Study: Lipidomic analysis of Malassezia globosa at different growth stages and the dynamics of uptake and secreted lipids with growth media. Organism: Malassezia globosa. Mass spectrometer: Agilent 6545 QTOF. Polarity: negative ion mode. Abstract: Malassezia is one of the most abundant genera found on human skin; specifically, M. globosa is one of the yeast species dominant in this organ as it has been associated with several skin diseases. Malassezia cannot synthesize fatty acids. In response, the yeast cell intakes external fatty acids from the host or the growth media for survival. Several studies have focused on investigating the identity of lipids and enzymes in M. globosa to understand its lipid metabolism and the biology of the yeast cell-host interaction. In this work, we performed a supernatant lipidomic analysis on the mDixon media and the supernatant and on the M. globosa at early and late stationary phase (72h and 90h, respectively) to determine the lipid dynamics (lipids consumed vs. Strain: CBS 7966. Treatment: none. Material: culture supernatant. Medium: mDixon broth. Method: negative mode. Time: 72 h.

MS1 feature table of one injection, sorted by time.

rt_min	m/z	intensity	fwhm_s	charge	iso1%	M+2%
5.26	223.798	1.8e3	2	-	-	-
5.26	221.024	1.2e3	7	-	-	-
5.28	797.559	2.2e3	4	1	69	-
5.28	132.020	1.3e3	2	-	-	-
5.29	106.041	9.4e2	6	-	-	-
5.29	147.009	1.2e3	4	-	-	-
5.29	113.002	1.2e3	6	-	-	-
5.32	220.027	1.2e3	4	-	-	-
5.34	177.016	1.1e3	7	-	-	-
5.34	121.041	1.0e3	6	-	-	-
5.34	171.831	1.5e3	7	-	-	-
5.35	107.025	1.1e3	7	-	-	-
5.36	247.025	1.2e3	13	-	-	-
5.37	246.027	1.0e3	13	-	-	-
5.43	147.009	1.2e3	2	-	-	-
5.44	109.041	1.3e3	2	-	-	-
5.51	277.218	1.2e3	3	-	-	-
5.51	175.023	1.0e3	4	-	-	-
5.51	207.010	9.2e2	4	-	-	-
5.54	149.004	1.0e3	3	-	-	-
5.60	141.021	9.2e2	3	-	-	-
5.61	146.965	9.5e2	5	-	-	-
5.64	127.897	9.7e2	3	-	-	-
5.65	263.036	1.1e3	3	-	-	-
5.66	234.027	9.7e2	5	-	-	-
5.68	223.798	1.1e3	3	-	-	-
5.69	233.009	1.3e3	5	-	-	-
5.70	119.025	1.1e3	6	-	-	-
5.72	107.025	1.3e3	3	-	-	-
5.75	182.989	1.7e3	5	-	-	-
5.76	222.024	9.2e2	3	-	-	-
5.77	262.040	9.1e2	3	-	-	-
5.77	227.202	9.2e2	5	-	-	-
5.81	105.017	1.6e3	3	-	-	-
5.83	187.004	1.1e3	3	-	-	-
5.85	177.017	1.3e3	3	-	-	-
5.86	160.008	9.3e2	8	-	-	-
5.90	186.007	1.4e3	2	-	-	-
5.93	408.275	1.1e3	4	-	-	-
5.93	366.284	8.9e2	5	-	-	-
5.93	326.188	9.0e2	7	-	-	-
5.94	190.019	9.5e2	2	-	-	-
5.98	132.013	1.7e3	4	-	-	-
5.98	115.021	1.1e3	3	-	-	-
5.98	191.016	1.2e3	2	-	-	-
6.00	207.011	1.1e3	4	-	-	-
6.01	221.024	1.2e3	8	-	-	-
6.02	225.795	9.5e2	3	-	-	-
6.07	206.015	9.2e2	3	-	-	-
6.07	109.041	1.7e3	2	-	-	-
6.08	119.025	9.5e2	2	-	-	-
6.08	147.009	1.4e3	5	-	-	-
6.11	159.026	9.0e2	4	-	-	-
6.13	207.012	9.1e2	3	-	-	-
6.14	230.014	9.9e2	4	-	-	-
6.15	148.007	8.9e2	6	-	-	-
6.18	132.013	2.0e3	2	-	-	-
6.19	246.027	2.0e3	3	-	-	-
6.20	182.988	1.9e3	3	-	-	-
6.20	174.025	1.2e3	5	-	-	-
6.21	231.014	9.6e2	5	-	-	-
6.22	253.218	1.2e3	5	-	-	-
6.22	190.019	1.1e3	3	-	-	-
6.23	116.025	1.2e3	2	-	-	-
6.23	207.010	9.7e2	14	-	-	-
6.24	143.901	1.0e3	2	-	-	-
6.25	385.260	9.6e2	6	-	-	-
6.25	128.998	9.0e2	12	-	-	-
6.26	129.020	1.7e3	1	-	-	-
6.26	457.277	1.1e3	4	-	-	-
6.26	413.272	1.9e3	5	-	-	-
6.26	177.002	9.3e2	5	-	-	-
6.27	371.263	1.6e3	4	-	-	-
6.27	414.273	1.5e3	3	-	-	-
6.27	412.275	1.4e3	3	-	-	-
6.28	415.269	1.9e3	3	-	-	-
6.28	190.019	1.4e3	5	-	-	-
6.28	156.015	1.1e3	6	-	-	-
6.29	249.021	1.7e3	15	-	-	-
6.30	176.020	1.1e3	3	-	-	-
6.31	218.032	1.6e3	2	-	-	-
6.32	146.035	1.0e3	3	-	-	-
6.33	186.007	1.7e3	2	-	-	-
6.33	262.039	9.4e2	2	-	-	-
6.33	201.023	1.5e3	10	-	-	-
6.34	103.002	1.6e3	2	-	-	-
6.34	104.997	1.4e3	2	-	-	-
6.35	146.012	1.1e3	5	-	-	-
6.36	247.025	1.5e3	25	-	-	-
6.37	121.040	9.0e2	6	-	-	-
6.41	354.302	1.0e3	3	-	-	-
6.42	139.007	1.3e3	6	-	-	-
6.43	421.228	1.4e3	3	-	-	-
6.43	313.218	9.1e2	5	-	-	-
6.43	417.324	8.9e2	4	1	42	-
6.43	115.920	1.9e3	3	-	-	-
6.43	423.296	1.3e3	3	-	-	-
6.43	429.268	1.0e3	5	-	-	-
6.44	239.060	1.8e3	3	-	-	-
6.44	293.178	1.8e3	4	-	-	-
